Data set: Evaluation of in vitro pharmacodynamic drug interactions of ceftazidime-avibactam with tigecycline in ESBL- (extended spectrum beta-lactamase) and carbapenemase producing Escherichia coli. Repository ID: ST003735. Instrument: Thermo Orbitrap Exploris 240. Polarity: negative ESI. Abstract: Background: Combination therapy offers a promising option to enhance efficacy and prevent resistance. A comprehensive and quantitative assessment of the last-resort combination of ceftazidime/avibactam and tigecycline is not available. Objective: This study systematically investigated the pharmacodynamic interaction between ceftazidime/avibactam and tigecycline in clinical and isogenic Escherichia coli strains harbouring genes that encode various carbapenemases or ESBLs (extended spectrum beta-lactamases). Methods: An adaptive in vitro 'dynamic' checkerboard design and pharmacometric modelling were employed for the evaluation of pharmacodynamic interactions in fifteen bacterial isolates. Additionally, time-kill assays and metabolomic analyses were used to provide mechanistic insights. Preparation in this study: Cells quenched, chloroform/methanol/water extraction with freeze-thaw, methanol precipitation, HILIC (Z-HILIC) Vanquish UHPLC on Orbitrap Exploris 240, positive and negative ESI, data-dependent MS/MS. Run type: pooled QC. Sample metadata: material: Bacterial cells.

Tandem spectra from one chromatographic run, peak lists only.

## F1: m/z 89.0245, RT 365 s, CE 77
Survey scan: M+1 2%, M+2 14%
# m/z,RA
89.025,9999
43.019,3366

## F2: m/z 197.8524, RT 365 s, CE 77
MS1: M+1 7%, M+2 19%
# m/z,RA
165.861,276
156.813,248
83.971,262
61.988,9999
45.994,594

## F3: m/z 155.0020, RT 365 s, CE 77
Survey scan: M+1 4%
# m/z,RA
71.949,5551
65.138,5893
49.253,6606
48.999,9999
44.314,6376

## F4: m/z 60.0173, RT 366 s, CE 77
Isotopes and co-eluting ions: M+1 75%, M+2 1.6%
# m/z,RA
60.017,9999

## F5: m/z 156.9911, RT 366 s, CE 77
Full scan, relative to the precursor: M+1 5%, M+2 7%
# m/z,RA
112.923,576
59.014,9999

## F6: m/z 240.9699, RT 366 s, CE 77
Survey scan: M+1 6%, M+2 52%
# m/z,RA
228.856,562
67.974,483
61.989,1036
59.014,9999

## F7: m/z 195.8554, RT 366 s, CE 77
# m/z,RA
174.631,267
158.217,285
151.917,270
136.613,287
122.961,259
61.988,9999
56.102,262

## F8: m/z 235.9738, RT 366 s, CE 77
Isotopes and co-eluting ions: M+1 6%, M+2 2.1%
# m/z,RA
199.834,613
154.058,1603
94.256,542
59.014,9999
50.714,612

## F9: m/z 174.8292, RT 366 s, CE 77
# m/z,RA
174.829,9999
120.836,994
51.972,972
42.991,980

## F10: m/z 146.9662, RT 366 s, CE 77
# m/z,RA
61.988,9999
45.994,371

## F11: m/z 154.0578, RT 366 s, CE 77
# m/z,RA
154.058,336
48.000,9999

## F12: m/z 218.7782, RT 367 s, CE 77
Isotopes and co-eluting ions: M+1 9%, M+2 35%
# m/z,RA
218.779,3383
174.908,209
149.882,212
103.096,219
80.917,9999
78.919,3078
59.014,232

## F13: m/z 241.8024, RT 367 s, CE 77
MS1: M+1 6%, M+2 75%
# m/z,RA
241.804,556
95.546,204
78.654,208
61.988,9999
60.184,207
59.014,366
53.242,206

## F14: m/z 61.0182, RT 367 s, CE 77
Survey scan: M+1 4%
# m/z,RA
61.018,9999

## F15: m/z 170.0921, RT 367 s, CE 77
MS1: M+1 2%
# m/z,RA
170.092,7836
153.066,9999
80.917,2829
73.994,1008
72.009,3210

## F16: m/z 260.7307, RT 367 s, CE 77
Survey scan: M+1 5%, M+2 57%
# m/z,RA
260.730,5048
234.691,262
234.586,302
150.623,266
85.808,242
80.917,9999
78.919,8368
58.614,254

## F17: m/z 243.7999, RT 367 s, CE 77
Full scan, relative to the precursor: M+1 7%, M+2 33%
# m/z,RA
243.802,302
193.787,249
76.969,233
61.988,9999
59.014,292

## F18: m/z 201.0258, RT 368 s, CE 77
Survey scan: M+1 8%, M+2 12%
# m/z,RA
201.025,759
157.036,656
61.989,330
59.014,9999

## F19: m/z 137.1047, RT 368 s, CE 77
# m/z,RA
137.105,9999
93.035,355
40.943,124

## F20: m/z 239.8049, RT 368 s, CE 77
# m/z,RA
239.805,330
110.894,317
61.988,9999

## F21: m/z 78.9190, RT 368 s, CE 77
# m/z,RA
78.919,9999
61.574,252
45.003,280

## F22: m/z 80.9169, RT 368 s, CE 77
# m/z,RA
80.917,9999
73.084,253

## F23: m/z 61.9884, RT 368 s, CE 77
# m/z,RA
61.988,9999
45.994,655

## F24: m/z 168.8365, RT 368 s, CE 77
# m/z,RA
168.837,9999
87.055,491
72.904,439
45.918,481

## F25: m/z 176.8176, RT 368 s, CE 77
# m/z,RA
176.816,9999
134.914,831
133.878,823
78.919,7685

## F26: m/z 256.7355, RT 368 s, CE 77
# m/z,RA
256.736,2800
184.966,354
78.919,9999

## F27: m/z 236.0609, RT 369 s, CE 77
# m/z,RA
154.057,4887
109.117,654
67.996,646
59.014,9999
55.075,685

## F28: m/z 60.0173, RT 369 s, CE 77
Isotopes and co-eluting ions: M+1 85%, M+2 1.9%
# m/z,RA
60.017,9999

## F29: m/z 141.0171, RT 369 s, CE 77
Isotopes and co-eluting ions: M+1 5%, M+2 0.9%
# m/z,RA
59.014,9999

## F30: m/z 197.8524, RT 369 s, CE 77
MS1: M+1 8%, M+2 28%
# m/z,RA
197.853,299
61.988,9999
45.994,436

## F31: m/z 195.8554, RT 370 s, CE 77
# m/z,RA
166.174,279
61.988,9999
45.994,345
44.907,202

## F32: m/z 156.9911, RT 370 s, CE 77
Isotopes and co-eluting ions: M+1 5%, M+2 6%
# m/z,RA
118.947,530
112.923,628
59.014,9999

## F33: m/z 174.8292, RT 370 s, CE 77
# m/z,RA
174.829,9999
168.433,733
65.602,763
60.627,821

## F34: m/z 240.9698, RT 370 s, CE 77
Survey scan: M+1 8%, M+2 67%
# m/z,RA
98.855,532
80.917,777
61.988,1038
59.014,9999

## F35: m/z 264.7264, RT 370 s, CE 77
# m/z,RA
264.726,3420
80.917,9999
78.919,1462
74.052,529
59.014,3039
55.968,515

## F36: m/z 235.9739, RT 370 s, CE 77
# m/z,RA
177.092,650
154.058,3764
59.014,9999
56.066,643

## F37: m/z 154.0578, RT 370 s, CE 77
# m/z,RA
154.058,500
105.051,240
48.000,9999

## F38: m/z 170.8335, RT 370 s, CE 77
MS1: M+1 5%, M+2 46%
# m/z,RA
170.834,9999
164.204,244
61.031,270

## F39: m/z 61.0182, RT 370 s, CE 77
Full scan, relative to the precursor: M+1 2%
# m/z,RA
61.018,9999

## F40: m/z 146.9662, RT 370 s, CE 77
# m/z,RA
61.988,9999
45.994,362

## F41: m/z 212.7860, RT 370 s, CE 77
# m/z,RA
212.786,2695
78.919,9999

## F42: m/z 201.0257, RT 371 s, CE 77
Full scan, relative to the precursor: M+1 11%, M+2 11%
# m/z,RA
201.026,864
157.035,794
61.988,247
59.014,9999

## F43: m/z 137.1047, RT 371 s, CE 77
# m/z,RA
137.105,9999
71.072,114
50.938,124

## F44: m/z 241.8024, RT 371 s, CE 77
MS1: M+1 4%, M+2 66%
# m/z,RA
241.802,355
104.894,214
61.988,9999
57.981,243

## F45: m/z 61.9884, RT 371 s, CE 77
# m/z,RA
61.988,9999
45.994,687

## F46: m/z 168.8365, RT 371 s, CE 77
# m/z,RA
168.837,9999
139.329,330
126.114,410
64.576,374
59.210,406
53.647,337
41.000,344

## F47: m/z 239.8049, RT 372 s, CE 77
# m/z,RA
239.804,732
112.257,600
110.901,607
73.174,583
61.989,9999
56.251,550

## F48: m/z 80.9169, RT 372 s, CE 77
# m/z,RA
80.917,9999
65.459,461
63.230,378
54.167,372
40.460,392

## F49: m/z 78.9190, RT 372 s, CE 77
# m/z,RA
78.919,9999

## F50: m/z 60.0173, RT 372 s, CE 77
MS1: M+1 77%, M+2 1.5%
# m/z,RA
60.017,9999
59.014,52

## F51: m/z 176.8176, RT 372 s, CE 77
# m/z,RA
176.816,9999
128.780,613
95.105,690
78.919,5024
66.802,597
47.503,594

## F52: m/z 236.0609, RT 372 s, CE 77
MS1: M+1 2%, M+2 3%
# m/z,RA
225.778,676
192.116,901
154.058,5502
109.976,758
72.051,795
59.014,9999

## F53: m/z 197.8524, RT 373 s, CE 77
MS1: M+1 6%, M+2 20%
# m/z,RA
197.853,405
61.988,9999
45.994,202

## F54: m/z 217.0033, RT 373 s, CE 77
# m/z,RA
217.003,781
174.993,2978
80.917,9999
78.919,6635
59.014,9843

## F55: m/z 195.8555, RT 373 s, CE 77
# m/z,RA
99.643,238
61.988,9999
45.994,355

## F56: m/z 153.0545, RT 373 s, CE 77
# m/z,RA
153.054,287
143.640,305
86.602,347
76.265,341
68.183,279
48.000,9999
46.996,1056
45.569,365
41.797,357
40.638,350

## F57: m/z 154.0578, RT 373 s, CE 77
# m/z,RA
154.058,500
105.051,249
48.000,9999

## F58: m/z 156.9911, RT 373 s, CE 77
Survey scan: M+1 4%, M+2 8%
# m/z,RA
131.479,922
72.444,689
59.014,9999
52.783,746

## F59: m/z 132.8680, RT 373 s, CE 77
# m/z,RA
132.868,9999
63.473,204
55.777,187
55.763,176

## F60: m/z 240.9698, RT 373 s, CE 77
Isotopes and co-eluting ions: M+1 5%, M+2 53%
# m/z,RA
61.989,943
59.014,9999
54.956,677

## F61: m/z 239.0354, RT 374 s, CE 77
# m/z,RA
71.546,363
71.390,291
61.988,9999
59.014,373

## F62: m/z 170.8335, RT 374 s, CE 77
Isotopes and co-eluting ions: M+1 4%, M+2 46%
# m/z,RA
170.834,9999
133.092,119
82.979,131
49.026,104

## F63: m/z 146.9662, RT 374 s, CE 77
# m/z,RA
61.988,9999
45.994,432

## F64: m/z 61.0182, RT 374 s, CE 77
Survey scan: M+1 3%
# m/z,RA
61.018,9999

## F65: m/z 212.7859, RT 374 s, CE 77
# m/z,RA
212.786,2541
202.543,812
120.037,786
84.510,835
78.919,9999
62.779,1063

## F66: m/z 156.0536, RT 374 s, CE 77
# m/z,RA
89.407,372
81.565,381
70.065,366
65.560,330
49.995,9999
48.000,1141

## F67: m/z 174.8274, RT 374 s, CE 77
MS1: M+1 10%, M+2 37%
# m/z,RA
174.828,9999
111.808,689
80.768,543
77.991,587
71.273,492
61.528,458
50.458,460
46.658,511
44.723,489
41.482,454
40.070,545

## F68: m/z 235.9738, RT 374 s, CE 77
# m/z,RA
232.731,970
192.115,1312
154.058,7406
101.118,884
59.014,9999

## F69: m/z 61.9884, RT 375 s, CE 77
# m/z,RA
61.988,9999
45.994,674

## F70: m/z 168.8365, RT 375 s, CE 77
# m/z,RA
168.837,9999
126.690,240
104.652,234
93.649,261
88.953,275
64.875,253
64.147,238
45.722,270

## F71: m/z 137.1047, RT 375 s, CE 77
# m/z,RA
137.105,9999
126.035,121

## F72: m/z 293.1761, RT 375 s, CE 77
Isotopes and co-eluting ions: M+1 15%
# m/z,RA
236.106,6015
221.155,9999
220.147,6420
193.161,688
192.116,851
78.880,572
71.014,623

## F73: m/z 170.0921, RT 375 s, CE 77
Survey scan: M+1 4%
# m/z,RA
170.092,6967
153.066,9999
121.860,1410
72.009,5136

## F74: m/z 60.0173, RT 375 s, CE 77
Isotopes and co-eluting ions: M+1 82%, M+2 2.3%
# m/z,RA
60.017,9999
59.014,55

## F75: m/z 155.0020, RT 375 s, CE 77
# m/z,RA
133.392,1608
96.412,1597
95.192,1540
83.698,1346
50.115,1626
49.995,2469
48.999,9999
48.000,1972

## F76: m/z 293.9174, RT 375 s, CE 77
# m/z,RA
283.279,4179
257.942,9032
255.943,9999
237.109,4284
222.159,7695
221.153,8793
200.767,3737
187.859,3991
154.058,9540
93.996,3989

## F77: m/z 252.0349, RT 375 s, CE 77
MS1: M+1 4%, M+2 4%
# m/z,RA
207.094,9638
154.058,9999
129.100,8139
75.059,9452
54.965,7841

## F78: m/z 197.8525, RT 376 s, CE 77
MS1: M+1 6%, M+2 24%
# m/z,RA
197.853,203
61.988,9999
45.994,203

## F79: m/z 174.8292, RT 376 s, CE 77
# m/z,RA
174.829,9999
117.346,529
112.464,527
68.311,524
68.091,493
67.488,438
46.024,446

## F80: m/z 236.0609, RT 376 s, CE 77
# m/z,RA
224.090,734
176.962,812
154.058,7548
127.064,868
125.889,750
65.071,779
59.014,9999

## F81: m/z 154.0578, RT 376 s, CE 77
# m/z,RA
154.058,588
105.051,217
48.000,9999

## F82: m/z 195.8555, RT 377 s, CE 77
# m/z,RA
195.857,227
61.988,9999
45.994,228

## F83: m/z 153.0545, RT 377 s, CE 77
# m/z,RA
104.048,302
99.063,250
85.014,311
80.970,301
50.037,271
48.000,9999
46.996,1550
44.019,236

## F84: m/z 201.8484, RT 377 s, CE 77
# m/z,RA
158.037,702
73.912,687
61.989,9999
60.017,739
59.014,8285

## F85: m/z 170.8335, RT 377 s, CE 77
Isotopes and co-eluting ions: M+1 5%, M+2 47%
# m/z,RA
170.834,9999
59.077,123

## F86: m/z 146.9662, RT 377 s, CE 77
# m/z,RA
61.988,9999
45.994,434

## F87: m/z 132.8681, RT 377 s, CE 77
# m/z,RA
132.868,9999
80.428,170
71.415,140
55.818,169

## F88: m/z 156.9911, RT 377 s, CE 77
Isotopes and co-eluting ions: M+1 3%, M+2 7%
# m/z,RA
70.755,589
59.014,9999
48.529,683
48.338,699

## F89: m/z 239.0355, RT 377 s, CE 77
# m/z,RA
153.098,330
148.008,340
126.928,418
61.988,9999

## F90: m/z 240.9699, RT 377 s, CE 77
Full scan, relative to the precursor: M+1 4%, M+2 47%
# m/z,RA
227.082,499
219.784,524
61.989,1132
59.014,9999

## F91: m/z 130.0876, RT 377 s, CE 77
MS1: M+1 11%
# m/z,RA
130.088,9999
46.774,688
